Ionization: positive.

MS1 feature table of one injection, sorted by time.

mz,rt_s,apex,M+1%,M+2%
620.616,967,3.8e1,-,-
610.636,967,2.5e1,-,-
577.549,967,2.1e1,-,-
692.699,967,1.8e1,-,-
704.690,967,1.4e1,-,-
556.476,967,8.0e0,-,-
604.582,967,3.7e1,-,-
624.643,967,2.9e1,-,-
524.514,967,2.7e1,-,-
113.015,967,2.5e1,-,-
522.497,967,2.0e1,-,-
659.636,967,1.2e1,-,-
582.599,968,3.4e1,-,-
715.192,968,2.2e1,-,-
563.535,968,2.0e1,-,-
546.526,968,1.9e1,-,-
453.796,968,1.3e1,-,-
114.019,968,5.7e0,-,-
146.986,968,3.0e1,-,-
512.524,968,1.9e1,-,-
413.276,968,1.8e1,-,-
147.939,968,1.1e1,-,-
115.964,968,1.0e1,-,-
517.441,968,8.1e0,-,-
575.520,969,1.7e1,-,-
666.704,969,1.5e1,-,-
506.469,969,1.5e1,-,-
143.960,969,4.2e1,-,-
525.533,969,2.0e1,-,-
541.546,969,1.6e1,-,-
146.982,970,4.2e1,-,-
578.566,970,4.2e1,-,-
620.610,970,3.3e1,-,-
650.661,970,2.8e1,-,-
384.342,970,1.0e1,-,-
532.471,970,9.8e0,-,-
608.614,970,3.6e1,-,-
590.559,970,3.1e1,-,-
574.529,970,1.9e1,-,-
284.295,970,1.5e1,-,-
510.503,971,2.6e1,-,-
241.888,971,2.6e1,-,-
494.472,971,1.5e1,-,-
660.641,971,2.4e1,-,-
186.978,971,2.1e1,-,-
558.486,971,1.5e1,-,-
619.440,971,1.4e1,-,-
518.482,971,1.0e1,-,-
182.193,972,2.4e1,-,-
512.520,972,2.4e1,-,-
524.516,972,2.3e1,-,-
644.602,972,2.1e1,52,-
113.966,972,1.8e1,-,-
170.103,972,1.7e1,-,-
113.019,972,1.6e1,-,-
686.651,972,1.3e1,-,-
561.498,972,1.2e1,-,-
533.476,972,1.1e1,-,-
602.562,972,2.9e1,-,-
534.509,972,2.9e1,-,-
591.570,972,2.1e1,-,-
673.648,972,1.3e1,-,-
140.962,972,1.1e1,-,-
564.549,973,3.8e1,-,-
630.597,973,2.4e1,-,-
575.533,973,2.0e1,-,-
453.778,973,1.6e1,-,-
612.635,973,1.4e1,-,-
138.980,973,1.2e1,-,-
633.617,973,1.1e1,-,-
407.336,973,9.9e0,-,-
648.641,973,3.3e1,-,-
632.598,973,2.7e1,-,-
538.533,974,3.1e1,-,-
243.888,974,3.0e1,-,-
100.015,974,1.5e1,-,-
642.592,974,1.4e1,-,-
244.889,974,9.1e0,-,-
568.571,974,3.5e1,-,-
103.960,974,3.0e1,-,-
634.634,974,2.6e1,-,-
596.604,974,2.6e1,-,-
355.281,974,1.8e1,-,-
112.519,974,1.7e1,-,-
391.279,974,1.4e1,-,-
149.934,974,1.1e1,-,-
590.568,975,3.7e1,-,-
630.588,975,2.7e1,-,-
579.557,975,2.2e1,-,-
927.245,975,1.9e1,-,-
215.130,975,1.7e1,-,-
600.565,975,1.5e1,-,-
124.088,975,1.0e1,-,-
550.526,976,3.7e1,-,-
636.639,976,2.9e1,-,-
574.538,976,2.2e1,-,-
443.341,976,1.7e1,-,-
661.639,976,1.6e1,-,-
654.583,976,1.1e1,-,-
101.010,976,1.1e1,-,-
158.968,976,9.1e0,-,-
567.567,976,2.2e1,-,-
676.693,976,1.4e1,-,-
149.952,976,5.3e0,-,-
576.542,977,3.0e1,-,-
562.525,977,2.3e1,-,-
101.510,977,1.0e1,-,-
649.656,977,1.0e1,-,-
622.622,977,3.6e1,-,-
716.700,977,1.3e1,-,-
624.643,978,3.1e1,-,-
336.331,978,2.0e1,-,-
690.699,978,1.6e1,-,-
136.021,978,1.4e1,-,-
613.534,978,8.3e0,-,-
646.617,978,2.5e1,-,-
572.498,978,1.4e1,-,-
453.793,978,1.4e1,-,-
604.576,979,3.3e1,-,-
553.541,979,1.8e1,-,-
105.958,979,1.5e1,-,-
566.567,979,3.6e1,-,-
538.542,979,3.3e1,-,-
576.559,979,3.0e1,-,-
644.617,979,2.0e1,-,-
113.018,979,1.7e1,-,-
560.513,979,1.4e1,-,-
687.663,979,1.0e1,-,-
580.592,980,4.3e1,-,-
582.603,980,3.0e1,-,-
547.505,980,1.2e1,-,-
100.012,980,1.2e1,-,-
468.447,980,8.1e0,-,-
140.997,980,2.4e1,-,-
112.087,980,1.7e1,-,-
492.468,980,5.1e0,-,-
578.559,981,3.5e1,-,-
648.642,981,2.8e1,-,-
540.555,981,2.6e1,-,-
512.523,981,2.4e1,-,-
551.528,981,1.9e1,-,-
609.606,981,1.8e1,-,-
561.507,981,1.6e1,-,-
494.811,981,1.4e1,-,-
583.591,981,1.4e1,-,-
659.629,981,1.2e1,-,-
533.487,981,9.1e0,-,-
606.601,981,3.6e1,-,-
660.638,981,2.6e1,-,-
662.663,981,2.5e1,-,-
549.512,981,1.4e1,-,-
587.505,981,1.3e1,-,-
113.971,981,1.1e1,-,-
746.716,981,7.1e0,-,-
103.957,982,2.9e1,-,-
928.242,982,1.2e1,-,-
138.975,982,1.2e1,-,-
630.610,982,2.6e1,-,-
182.190,982,2.2e1,-,-
597.612,982,1.8e1,-,-
656.611,982,1.6e1,-,-
704.717,982,1.3e1,-,-
100.960,982,6.1e0,-,-
590.576,983,2.6e1,-,-
624.635,983,2.5e1,-,-
553.547,983,2.1e1,-,-
149.936,983,1.6e1,-,-
605.568,983,1.6e1,-,-
547.492,983,1.5e1,-,-
513.512,983,1.5e1,-,-
662.650,983,2.2e1,-,-
665.661,983,1.4e1,-,-
527.537,983,1.3e1,-,-
286.910,983,8.0e0,-,-
608.613,984,3.5e1,-,-
217.110,984,2.1e1,-,-
498.499,984,1.2e1,-,-
137.970,984,9.1e0,-,-
163.994,984,6.1e0,-,-
143.963,984,4.0e1,-,-
391.298,984,1.4e1,-,-
336.342,984,1.2e1,-,-
566.576,985,3.5e1,-,-
113.014,985,1.5e1,-,-
670.637,985,1.2e1,-,-
561.515,985,1.4e1,-,-
657.592,985,9.1e0,-,-
592.578,986,3.7e1,-,-
636.638,986,2.5e1,-,-
610.628,986,2.4e1,-,-
536.522,986,2.4e1,-,-
522.503,986,2.1e1,-,-
561.506,986,1.3e1,-,-
182.193,986,2.6e1,-,-
443.342,986,1.4e1,-,-
170.094,986,1.2e1,-,-
634.628,987,3.0e1,-,-
113.019,987,7.2e0,-,-
538.531,987,3.3e1,-,-
593.570,987,2.3e1,-,-
522.489,987,1.6e1,-,-
615.152,987,1.4e1,-,-
105.958,987,1.4e1,-,-
359.249,987,9.1e0,-,-
580.579,988,3.5e1,-,-
560.523,988,2.0e1,-,-
171.153,988,1.4e1,-,-
690.709,988,1.1e1,-,-
544.495,988,9.0e0,-,-
562.541,988,2.5e1,-,-
618.601,988,2.4e1,-,-
688.672,988,2.0e1,-,-
649.638,988,1.8e1,-,-
145.953,988,1.2e1,-,-
659.629,988,9.7e0,-,-
626.206,989,1.9e1,-,-
602.559,989,1.7e1,-,-
636.651,989,2.6e1,-,-
633.592,989,1.5e1,-,-
606.595,990,3.7e1,-,-
182.977,990,3.3e1,-,-
622.623,990,3.2e1,-,-
186.983,990,1.7e1,-,-
546.516,990,9.1e0,-,-
554.568,990,2.3e1,-,-
590.557,991,3.4e1,-,-
637.657,991,1.6e1,-,-
324.331,991,1.5e1,-,-
749.538,991,1.0e1,-,-
497.509,991,5.1e0,-,-
141.001,991,1.6e1,-,-
510.512,992,2.5e1,-,-
625.202,992,2.4e1,-,-
666.669,992,1.2e1,-,-
576.551,992,3.2e1,50,-
646.626,992,2.2e1,-,-
589.548,992,1.3e1,-,-
694.695,992,8.8e0,-,-
102.129,993,3.4e1,-,-
618.583,993,2.6e1,-,-
550.527,993,2.5e1,-,-
546.494,993,1.7e1,-,-
607.605,993,1.6e1,-,-
173.076,993,1.0e1,-,-
612.195,993,3.6e1,-,-
594.601,993,2.6e1,-,-
406.328,993,2.4e1,-,-
568.577,993,2.1e1,-,-
565.542,993,1.7e1,-,-
659.628,993,1.2e1,-,-
549.506,993,1.0e1,-,-
124.092,993,1.0e1,-,-
146.984,994,4.3e1,-,-
624.204,994,2.2e1,-,-
593.587,994,2.1e1,-,-
582.592,994,3.5e1,-,-
566.562,994,3.3e1,-,-
576.540,994,2.4e1,-,-
660.652,994,1.9e1,-,-
547.494,994,1.2e1,-,-
494.460,994,1.1e1,-,-
559.500,994,1.0e1,-,-
632.612,995,2.9e1,-,-
618.606,995,2.5e1,-,-
648.648,995,1.7e1,-,-
112.087,995,1.4e1,-,-
693.731,995,1.0e1,-,-
521.494,995,9.1e0,-,-
622.632,996,2.5e1,-,-
596.619,996,2.0e1,-,-
507.470,996,9.1e0,-,-
141.966,996,2.9e1,-,-
173.080,996,1.7e1,-,-
529.417,996,1.6e1,-,-
538.538,997,2.8e1,-,-
663.476,997,1.4e1,-,-
105.953,997,1.0e1,-,-
140.996,997,9.1e0,-,-
102.088,998,1.7e1,-,-
484.490,998,1.1e1,-,-
443.334,998,1.9e1,-,-
664.663,998,1.7e1,-,-
229.141,998,1.7e1,-,-
129.991,998,1.6e1,-,-
565.565,998,1.5e1,-,-
726.710,998,5.1e0,-,-
111.517,998,5.1e0,-,-
604.583,999,2.6e1,-,-
574.525,999,1.8e1,-,-
601.530,999,9.1e0,-,-
642.611,999,9.1e0,-,-
516.454,999,6.1e0,-,-
522.498,999,1.6e1,-,-
672.658,999,1.3e1,-,-
384.363,999,4.1e0,-,-
436.350,1000,3.0e1,-,-
632.605,1000,2.3e1,-,-
591.551,1000,2.1e1,-,-
217.108,1000,2.0e1,-,-
638.664,1000,1.5e1,-,-
484.501,1000,9.0e0,-,-
594.607,1000,3.4e1,-,-
646.625,1000,2.1e1,-,-
540.556,1000,1.9e1,-,-
331.217,1000,1.3e1,-,-
397.346,1000,9.1e0,-,-
158.959,1000,8.1e0,-,-
715.206,1000,7.1e0,-,-
534.493,1001,2.0e1,-,-
136.022,1001,1.2e1,-,-
100.508,1001,1.1e1,-,-
491.406,1001,5.9e0,-,-
141.961,1001,3.3e1,-,-
603.568,1001,1.0e1,-,-
130.161,1001,6.1e0,-,-
664.684,1002,1.9e1,-,-
620.604,1002,1.9e1,-,-
541.563,1002,9.1e0,-,-
102.130,1003,4.1e1,-,-
596.613,1003,2.9e1,-,-
634.632,1003,2.3e1,-,-
636.628,1003,2.3e1,-,-
566.556,1003,2.2e1,-,-
143.964,1003,1.9e1,-,-
610.632,1003,1.5e1,-,-
250.179,1003,1.1e1,-,-
147.929,1003,1.0e1,-,-
228.200,1003,9.3e0,-,-
217.111,1004,2.4e1,-,-
550.535,1004,2.4e1,-,-
630.598,1004,1.8e1,-,-
170.098,1004,1.4e1,-,-
506.462,1004,1.3e1,-,-
257.140,1004,1.0e1,-,-
644.623,1004,1.8e1,-,-
549.528,1004,1.5e1,-,-
355.289,1004,1.3e1,-,-
105.954,1004,1.2e1,-,-
635.640,1004,1.0e1,-,-
406.332,1005,2.3e1,-,-
215.127,1005,2.2e1,-,-
613.557,1005,9.3e0,-,-
243.123,1005,7.1e0,-,-
425.217,1005,7.1e0,-,-
399.311,1005,2.2e1,-,-
301.173,1005,9.1e0,-,-
568.592,1006,3.0e1,-,-
648.628,1006,2.2e1,-,-
650.667,1006,2.1e1,-,-
642.581,1006,1.5e1,-,-
167.034,1006,7.1e0,-,-
273.175,1006,3.2e1,-,-
596.627,1007,2.2e1,-,-
574.524,1007,1.8e1,-,-
339.344,1007,9.7e0,-,-
606.601,1007,3.6e1,-,-
563.517,1007,1.6e1,-,-
508.485,1007,1.4e1,-,-
627.550,1007,6.1e0,-,-
566.572,1008,3.9e1,-,-
538.534,1008,2.9e1,-,-
564.552,1008,2.7e1,-,-
590.559,1008,2.0e1,-,-
102.094,1008,1.6e1,-,-
702.681,1008,1.5e1,-,-
570.455,1008,1.2e1,-,-
632.621,1008,3.0e1,30,-
217.105,1009,3.0e1,-,-
651.679,1009,1.2e1,-,-
759.205,1009,8.1e0,-,-
539.160,1009,3.6e1,-,-
524.514,1009,2.2e1,-,-
663.703,1009,9.1e0,-,-
657.557,1009,8.1e0,-,-
594.584,1010,3.5e1,-,-
498.513,1010,1.0e1,-,-
616.566,1010,2.2e1,-,-
620.622,1011,3.2e1,40,-
634.630,1011,3.1e1,-,-
112.089,1011,1.4e1,-,-
539.537,1011,1.4e1,-,-
604.583,1012,3.3e1,-,-
596.603,1012,3.2e1,-,-
538.522,1012,2.0e1,-,-
112.086,1012,1.3e1,-,-
593.560,1012,2.1e1,-,-
576.548,1012,2.1e1,-,-
690.674,1012,1.7e1,-,-
519.474,1012,1.2e1,-,-
149.935,1012,1.0e1,-,-
506.478,1012,9.7e0,-,-
273.170,1013,3.8e1,-,-
100.509,1013,8.8e0,-,-
651.668,1013,7.1e0,-,-
582.593,1014,3.0e1,-,-
359.236,1014,1.7e1,-,-
575.407,1014,1.6e1,-,-
581.602,1014,1.3e1,-,-
705.692,1014,7.1e0,-,-
452.422,1014,6.1e0,-,-
